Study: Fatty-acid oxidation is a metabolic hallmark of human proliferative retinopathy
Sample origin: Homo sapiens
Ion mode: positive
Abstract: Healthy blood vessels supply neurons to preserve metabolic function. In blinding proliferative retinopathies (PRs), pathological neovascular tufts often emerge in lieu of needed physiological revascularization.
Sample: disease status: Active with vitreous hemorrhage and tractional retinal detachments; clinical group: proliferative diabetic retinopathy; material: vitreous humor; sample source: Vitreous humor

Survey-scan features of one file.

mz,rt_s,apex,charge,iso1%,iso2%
629.551,294,1.2e5,-,-,-
272.096,294,1.5e6,1,11,-
160.097,294,1.3e6,1,8,-
142.086,294,2.7e5,-,-,-
331.063,294,1.9e5,-,-,-
140.034,294,1.9e5,-,-,-
200.054,294,1.7e5,-,-,-
84.064,294,1.3e5,-,-,-
307.026,294,1.3e5,-,-,-
604.538,294,1.2e5,-,-,-
217.107,295,8.0e5,-,-,-
277.089,295,5.1e5,1,8,-
324.080,295,2.8e5,-,-,-
261.098,295,2.3e5,-,-,-
160.025,295,2.3e5,-,-,-
122.024,295,2.3e5,-,-,-
561.222,295,2.0e5,-,-,-
189.087,295,1.5e5,-,-,-
175.002,296,3.1e5,-,-,-
603.534,296,1.9e5,-,-,-
261.094,296,1.8e5,-,-,-
295.066,296,1.5e5,-,-,-
182.104,296,1.5e5,-,-,-
120.065,296,1.4e5,-,-,-
236.137,296,1.4e5,-,-,-
291.070,296,1.7e6,1,12,-
233.063,296,6.0e5,1,8,-
133.101,296,3.0e5,-,-,-
322.151,296,1.3e5,-,-,-
259.104,297,3.9e5,-,-,-
307.044,297,1.7e5,-,-,-
127.061,297,1.4e5,-,-,-
317.134,297,1.1e5,-,-,-
208.094,297,4.0e5,1,14,-
137.027,297,2.7e5,-,-,-
199.108,297,2.0e5,-,-,-
194.115,297,1.6e5,-,-,-
211.069,297,1.2e5,-,-,-
309.048,297,1.1e5,-,-,-
216.085,298,1.7e6,-,-,-
